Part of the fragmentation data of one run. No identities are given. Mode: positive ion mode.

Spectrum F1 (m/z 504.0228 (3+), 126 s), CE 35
133.085 (999)
147.342 (300)
147.352 (451)
147.361 (373)
147.371 (366)
173.457 (431)
177.111 (540)
327.041 (309)
347.064 (290)
449.249 (330)
542.988 (325)
1124.467 (322)
1178.644 (371)
1510.673 (368)

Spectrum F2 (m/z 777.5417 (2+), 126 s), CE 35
133.085 (859)
173.463 (999)
175.096 (141)
177.111 (457)
199.201 (121)
206.657 (125)
221.138 (250)
305.629 (133)
313.307 (142)
330.037 (119)
638.943 (126)
777.540 (284)
1093.152 (143)
1310.410 (142)

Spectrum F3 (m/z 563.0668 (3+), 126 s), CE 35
170.825 (76)
173.461 (999)
177.112 (312)
202.240 (72)
221.138 (137)
241.672 (76)
361.918 (87)
417.597 (86)
607.213 (98)
621.852 (95)
900.774 (90)
1326.500 (90)
1433.062 (109)

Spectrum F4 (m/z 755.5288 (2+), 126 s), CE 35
131.070 (90)
133.085 (999)
134.089 (188)
177.112 (483)
178.115 (112)
221.138 (272)
313.309 (129)
357.336 (96)
748.020 (231)
748.521 (138)
757.034 (420)
1230.876 (101)
1274.902 (115)
1318.925 (105)

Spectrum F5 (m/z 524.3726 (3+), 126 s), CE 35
133.086 (727)
173.460 (999)
177.112 (453)
199.125 (334)
207.638 (119)
221.138 (458)
265.165 (152)
313.310 (126)
565.223 (124)
580.688 (115)
948.430 (123)
1068.804 (121)
1213.624 (113)
1373.683 (131)

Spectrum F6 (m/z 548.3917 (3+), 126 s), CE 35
148.020 (67)
149.259 (66)
163.186 (73)
173.462 (999)
177.111 (119)
181.290 (75)
185.658 (77)
188.749 (81)
194.970 (83)
221.138 (109)
257.870 (85)
406.050 (80)
503.450 (86)
593.253 (86)

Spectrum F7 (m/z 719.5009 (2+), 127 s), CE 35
133.085 (999)
147.341 (167)
147.350 (197)
147.360 (373)
147.370 (199)
173.458 (181)
177.112 (386)
221.137 (339)
285.278 (219)
669.999 (160)
710.986 (264)
719.501 (419)
864.978 (178)
1156.810 (196)

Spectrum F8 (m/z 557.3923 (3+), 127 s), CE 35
173.462 (403)
177.111 (999)
199.124 (232)
219.470 (184)
221.138 (523)
265.163 (235)
309.192 (203)
518.015 (184)
597.571 (195)
658.469 (181)
665.268 (202)
741.464 (250)
913.357 (186)
1040.619 (228)

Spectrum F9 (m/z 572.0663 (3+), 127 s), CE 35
155.098 (158)
173.460 (999)
177.111 (859)
199.124 (236)
221.137 (581)
265.164 (180)
341.340 (179)
393.498 (123)
428.261 (232)
562.911 (165)
679.408 (128)
740.463 (147)
992.739 (163)
1652.902 (126)

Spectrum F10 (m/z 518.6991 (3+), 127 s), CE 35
133.085 (999)
173.453 (153)
173.463 (669)
177.111 (647)
221.138 (296)
268.581 (96)
274.521 (87)
353.217 (114)
354.249 (97)
451.859 (89)
512.768 (88)
531.430 (90)
635.385 (132)
1215.302 (102)

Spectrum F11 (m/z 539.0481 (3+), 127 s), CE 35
134.089 (317)
147.352 (182)
147.361 (183)
173.458 (149)
177.111 (999)
199.125 (300)
199.626 (170)
221.137 (392)
243.151 (210)
265.164 (172)
313.308 (184)
314.312 (202)
353.217 (132)
834.633 (131)

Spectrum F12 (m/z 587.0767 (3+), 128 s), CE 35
155.098 (197)
173.458 (771)
177.111 (999)
199.124 (310)
221.138 (333)
229.651 (176)
243.151 (208)
283.175 (168)
309.189 (117)
767.458 (176)
860.670 (115)
992.736 (129)
1027.181 (118)
1728.085 (126)

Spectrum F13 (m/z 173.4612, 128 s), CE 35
53.964 (784)
56.979 (999)
91.087 (958)
142.000 (911)

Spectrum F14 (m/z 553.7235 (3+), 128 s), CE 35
147.346 (187)
147.357 (260)
155.099 (168)
177.111 (999)
178.115 (315)
199.125 (358)
199.626 (217)
221.138 (568)
221.640 (424)
222.140 (166)
314.313 (240)
652.416 (194)
666.915 (169)
785.489 (166)

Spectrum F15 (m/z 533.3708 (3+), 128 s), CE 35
133.085 (381)
159.646 (100)
173.460 (999)
177.111 (354)
207.540 (112)
282.760 (107)
389.149 (109)
577.413 (121)
577.464 (118)
621.518 (134)
626.351 (105)
931.736 (113)
1120.868 (120)
1546.629 (107)

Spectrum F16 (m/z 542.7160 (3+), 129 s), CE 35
141.462 (92)
150.958 (90)
154.940 (82)
171.940 (93)
173.463 (999)
177.112 (307)
199.125 (118)
221.138 (194)
243.149 (136)
334.319 (104)
432.334 (115)
449.212 (125)

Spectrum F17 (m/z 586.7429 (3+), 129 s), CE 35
155.098 (189)
173.462 (385)
177.111 (999)
199.124 (310)
221.138 (524)
225.680 (140)
283.175 (151)
302.807 (133)
331.151 (155)
353.215 (134)
397.243 (245)
780.170 (141)
801.392 (139)
1105.658 (167)

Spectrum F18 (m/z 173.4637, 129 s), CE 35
63.958 (765)
100.973 (795)
132.024 (999)
171.047 (753)

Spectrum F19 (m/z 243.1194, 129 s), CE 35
59.088 (29)
70.065 (104)
83.888 (28)
106.091 (31)
108.035 (32)
130.086 (74)
216.882 (29)
220.120 (38)
243.119 (999)

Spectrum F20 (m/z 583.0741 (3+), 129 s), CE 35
173.464 (245)
177.112 (999)
178.115 (196)
199.125 (286)
199.626 (182)
221.138 (497)
221.639 (224)
222.141 (137)
243.151 (142)
265.164 (129)
283.174 (154)
313.309 (194)
314.313 (156)
353.217 (142)

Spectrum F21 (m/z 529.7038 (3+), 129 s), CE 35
133.085 (999)
147.341 (190)
147.360 (269)
147.369 (268)
147.378 (207)
173.463 (261)
177.111 (614)
221.137 (240)
221.639 (204)
267.794 (185)
303.443 (179)
622.450 (185)
749.578 (194)
1446.701 (192)

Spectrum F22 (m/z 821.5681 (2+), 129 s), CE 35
173.458 (999)
202.054 (112)
264.659 (108)
351.580 (115)
486.444 (109)
531.054 (103)
941.131 (125)
954.673 (132)
992.112 (122)
1116.845 (136)
1258.667 (124)
1373.837 (139)
1474.812 (112)
1565.714 (134)

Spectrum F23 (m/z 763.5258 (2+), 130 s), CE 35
133.085 (999)
147.338 (253)
147.347 (241)
147.357 (291)
147.367 (257)
173.457 (283)
173.464 (210)
177.111 (589)
221.138 (281)
285.278 (246)
353.214 (218)
763.528 (829)
1136.693 (224)
1244.859 (261)

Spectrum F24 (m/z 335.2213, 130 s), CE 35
86.060 (809)
120.080 (999)
122.837 (545)
140.003 (562)
153.070 (572)
169.015 (572)

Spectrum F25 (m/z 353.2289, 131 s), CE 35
70.065 (65)
127.891 (43)
321.211 (58)
353.229 (999)

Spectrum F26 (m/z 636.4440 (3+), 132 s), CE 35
175.096 (135)
177.111 (999)
178.115 (162)
199.124 (296)
221.137 (595)
221.639 (194)
222.140 (136)
265.164 (168)
341.341 (187)
353.216 (161)
385.367 (175)
628.953 (206)
629.454 (145)
993.741 (143)

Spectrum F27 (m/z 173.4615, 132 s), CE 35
67.485 (85)
85.257 (71)
90.584 (82)
101.079 (130)
109.101 (94)
112.103 (75)
149.751 (87)
173.459 (999)

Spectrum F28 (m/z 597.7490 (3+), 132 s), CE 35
147.359 (123)
147.368 (130)
173.462 (143)
175.096 (137)
177.111 (999)
178.114 (115)
199.125 (240)
221.138 (379)
221.639 (248)
222.140 (114)
251.664 (139)
265.163 (129)
283.175 (132)
313.309 (154)

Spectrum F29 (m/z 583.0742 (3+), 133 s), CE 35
173.456 (893)
173.466 (609)
177.111 (999)
178.115 (151)
199.124 (136)
221.137 (560)
243.652 (171)
283.174 (167)
313.309 (173)
371.227 (265)
390.380 (138)
656.907 (149)
756.529 (145)
1542.844 (143)

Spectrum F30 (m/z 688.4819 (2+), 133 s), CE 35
133.085 (999)
147.343 (294)
147.352 (321)
147.363 (288)
147.372 (230)
147.382 (253)
173.457 (324)
173.464 (248)
177.111 (469)
228.840 (216)
278.103 (214)
624.971 (227)
688.481 (857)
1253.392 (236)

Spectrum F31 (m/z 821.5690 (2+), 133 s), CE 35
173.457 (999)
173.468 (333)
177.111 (322)
178.114 (107)
221.137 (180)
225.322 (106)
271.305 (132)
309.191 (140)
313.312 (115)
500.077 (122)
727.700 (110)
813.553 (129)
1145.626 (130)
1406.990 (164)

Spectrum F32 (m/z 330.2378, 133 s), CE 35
59.060 (999)
61.991 (138)
87.110 (121)
98.984 (336)
110.128 (122)
111.879 (116)
167.883 (129)
213.232 (108)
239.897 (110)
315.060 (212)

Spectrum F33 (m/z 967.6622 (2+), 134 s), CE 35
173.461 (136)
175.096 (59)
177.111 (348)
221.137 (154)
341.341 (148)
353.215 (72)
385.367 (81)
397.242 (56)
959.146 (128)
959.650 (59)
967.660 (999)
1224.747 (82)
1356.826 (71)
1697.154 (58)

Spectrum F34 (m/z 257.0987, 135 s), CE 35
60.080 (52)
102.138 (46)
114.855 (40)
139.014 (40)
142.143 (45)
144.081 (46)
171.790 (45)
176.965 (41)
257.099 (999)

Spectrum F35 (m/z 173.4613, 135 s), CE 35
56.908 (745)
91.049 (732)
92.129 (907)
167.173 (999)

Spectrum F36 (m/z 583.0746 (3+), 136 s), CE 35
152.378 (74)
155.218 (89)
173.461 (999)
177.111 (234)
185.840 (77)
198.564 (89)
201.720 (80)
254.325 (92)
287.936 (107)
369.891 (91)
598.179 (95)
728.218 (91)
873.238 (106)
924.778 (105)

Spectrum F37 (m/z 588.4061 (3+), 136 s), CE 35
173.459 (999)
177.111 (75)
210.411 (70)
210.829 (78)
222.455 (78)
222.467 (93)
258.827 (83)
353.002 (82)
592.241 (90)
665.280 (91)
749.470 (88)
1062.334 (103)
1284.266 (94)
1370.996 (95)

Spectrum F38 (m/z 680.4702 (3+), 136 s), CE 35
163.931 (77)
173.459 (999)
177.111 (82)
221.138 (92)
239.825 (74)
303.754 (102)
368.290 (85)
475.784 (88)
506.961 (96)
596.080 (84)
744.750 (97)
768.455 (93)
1068.428 (90)
1981.779 (103)

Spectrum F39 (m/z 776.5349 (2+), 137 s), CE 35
133.085 (939)
147.348 (426)
147.357 (458)
173.458 (476)
177.112 (320)
198.471 (270)
331.333 (288)
355.070 (343)
477.986 (272)
527.036 (290)
643.366 (268)
768.520 (275)
776.535 (999)
1263.961 (321)

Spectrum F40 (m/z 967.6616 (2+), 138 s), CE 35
173.456 (452)
173.465 (392)
177.111 (417)
199.496 (64)
211.835 (61)
221.139 (132)
235.423 (71)
309.189 (84)
385.366 (86)
820.285 (84)
826.407 (75)
967.658 (999)
979.876 (87)
1477.026 (137)

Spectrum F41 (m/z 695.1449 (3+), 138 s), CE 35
173.459 (524)
177.111 (999)
178.115 (250)
199.124 (255)
221.137 (623)
309.191 (183)
406.172 (174)
645.680 (188)
679.410 (444)
687.965 (209)
690.809 (209)
697.436 (186)
776.485 (180)
1623.808 (184)

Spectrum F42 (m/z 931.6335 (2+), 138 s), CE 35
173.460 (727)
177.111 (340)
199.124 (78)
221.137 (240)
243.150 (78)
309.190 (77)
313.309 (147)
353.216 (120)
357.335 (127)
923.115 (156)
923.624 (93)
931.630 (999)
1268.766 (104)
1316.918 (113)

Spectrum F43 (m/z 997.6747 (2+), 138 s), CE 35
173.459 (136)
177.111 (168)
212.603 (56)
221.137 (57)
239.246 (59)
401.132 (58)
438.896 (64)
733.414 (55)
820.190 (65)
872.279 (65)
937.268 (72)
989.160 (69)
997.689 (999)
1575.626 (84)

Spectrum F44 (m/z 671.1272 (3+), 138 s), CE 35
173.460 (152)
175.096 (146)
177.111 (999)
199.124 (280)
221.137 (748)
229.650 (155)
243.151 (239)
251.664 (185)
265.163 (163)
283.174 (165)
309.189 (197)
313.309 (247)
353.215 (150)
357.334 (157)

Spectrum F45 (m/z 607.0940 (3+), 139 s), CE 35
168.840 (197)
173.457 (629)
177.111 (999)
185.576 (233)
221.137 (546)
286.729 (198)
294.180 (225)
341.342 (450)
342.647 (205)
367.255 (240)
591.359 (690)
650.538 (264)
964.499 (233)
1041.128 (231)

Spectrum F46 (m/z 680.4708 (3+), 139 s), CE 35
173.458 (999)
177.111 (740)
178.115 (180)
221.137 (411)
229.650 (167)
265.163 (179)
341.341 (180)
353.217 (165)
397.245 (134)
664.456 (396)
672.982 (280)
681.989 (174)
784.480 (150)
902.121 (138)

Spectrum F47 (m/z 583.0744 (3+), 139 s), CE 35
145.693 (142)
161.266 (139)
173.461 (999)
177.111 (550)
190.088 (166)
199.124 (184)
219.122 (167)
221.137 (317)
274.328 (196)
493.355 (224)
510.990 (193)
544.297 (182)
1534.580 (206)
1624.187 (270)

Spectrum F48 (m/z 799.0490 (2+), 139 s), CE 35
133.085 (902)
147.343 (289)
147.353 (428)
147.363 (365)
147.372 (347)
173.459 (448)
177.112 (591)
221.138 (476)
226.588 (256)
469.345 (262)
606.409 (266)
712.311 (310)
799.046 (999)
1097.670 (267)

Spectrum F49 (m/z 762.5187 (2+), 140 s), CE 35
133.085 (306)
172.970 (260)
173.459 (999)
190.188 (253)
237.579 (282)
317.550 (283)
453.819 (329)
638.957 (320)
762.517 (296)
771.260 (289)
901.539 (300)
1047.932 (348)
1165.556 (292)
1308.850 (316)

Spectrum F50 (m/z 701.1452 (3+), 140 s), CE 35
173.460 (426)
177.111 (999)
199.125 (230)
221.137 (362)
229.651 (239)
265.164 (421)
357.338 (226)
363.789 (275)
446.474 (224)
479.635 (229)
683.530 (279)
864.524 (260)
1474.812 (261)
1891.135 (279)

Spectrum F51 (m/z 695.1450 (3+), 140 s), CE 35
162.653 (127)
173.456 (999)
173.466 (749)
177.111 (748)
178.115 (154)
221.138 (480)
245.814 (127)
309.190 (191)
341.340 (230)
679.408 (698)
752.467 (153)
838.316 (146)
1363.667 (151)
1737.503 (150)

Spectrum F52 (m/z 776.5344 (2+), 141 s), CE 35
133.085 (223)
173.457 (999)
173.469 (309)
296.677 (127)
299.060 (180)
332.945 (127)
359.029 (137)
367.639 (115)
436.435 (115)
638.289 (115)
710.404 (124)
738.892 (117)
776.524 (195)
1019.658 (133)

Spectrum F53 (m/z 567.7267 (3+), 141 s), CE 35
147.348 (623)
147.357 (867)
147.367 (671)
147.375 (470)
173.461 (893)
177.111 (999)
221.138 (431)
295.126 (964)
456.965 (407)
579.978 (520)
708.581 (492)
861.324 (529)
888.273 (472)
1251.292 (504)

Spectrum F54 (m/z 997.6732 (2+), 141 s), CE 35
173.455 (291)
173.464 (631)
177.111 (234)
221.138 (140)
249.132 (70)
353.216 (81)
989.159 (122)
989.654 (93)
992.616 (67)
997.677 (999)
1409.170 (66)
1625.056 (68)
1709.672 (77)
1917.754 (117)

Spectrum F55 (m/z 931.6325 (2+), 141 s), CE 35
173.456 (999)
173.465 (893)
184.974 (96)
185.662 (98)
200.457 (105)
240.005 (120)
244.797 (119)
256.802 (106)
267.132 (125)
483.219 (156)
573.058 (118)
686.910 (186)
931.631 (347)
1438.622 (137)

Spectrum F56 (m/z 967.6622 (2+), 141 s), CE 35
153.980 (313)
171.548 (364)
173.456 (842)
173.464 (739)
177.111 (768)
208.351 (330)
216.789 (385)
218.002 (393)
267.650 (342)
310.169 (375)
539.109 (501)
700.242 (403)
967.662 (999)
1615.610 (496)

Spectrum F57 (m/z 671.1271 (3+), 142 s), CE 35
173.461 (604)
177.111 (999)
199.125 (330)
221.138 (591)
243.150 (257)
265.164 (285)
309.190 (209)
313.310 (145)
341.776 (199)
353.216 (205)
357.336 (195)
842.023 (131)
865.591 (144)
1008.741 (133)

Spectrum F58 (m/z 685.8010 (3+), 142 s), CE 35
173.455 (398)
173.464 (999)
177.111 (329)
199.124 (249)
221.138 (176)
221.639 (177)
265.164 (164)
283.177 (131)
302.676 (125)
487.451 (113)
519.881 (116)
535.556 (112)
680.796 (138)
1047.157 (117)

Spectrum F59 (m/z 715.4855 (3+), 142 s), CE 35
173.459 (999)
177.111 (632)
221.137 (167)
221.640 (102)
229.651 (107)
243.150 (94)
245.918 (91)
482.683 (86)
501.647 (96)
657.726 (85)
715.485 (133)
960.593 (100)
1500.357 (96)
1916.100 (93)

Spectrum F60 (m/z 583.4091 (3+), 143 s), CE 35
173.455 (750)
173.465 (999)
177.111 (217)
221.137 (211)
316.151 (202)
319.047 (199)
377.730 (165)
386.013 (164)
514.878 (232)
538.537 (238)
911.282 (210)
1171.497 (193)
1537.886 (200)
1598.257 (198)

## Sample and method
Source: Homo sapiens
Instrument: Obitrap ID-X Tribrid
Study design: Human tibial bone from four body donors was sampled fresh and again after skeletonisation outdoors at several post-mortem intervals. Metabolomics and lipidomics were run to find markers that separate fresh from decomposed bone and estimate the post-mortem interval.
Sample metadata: decomposition stage: Skeletonised; material: tibial bone; method: HILIC, positive ESI, metabolomics; clinical group: deceased body donor; time: 790 days post-mortem
Study: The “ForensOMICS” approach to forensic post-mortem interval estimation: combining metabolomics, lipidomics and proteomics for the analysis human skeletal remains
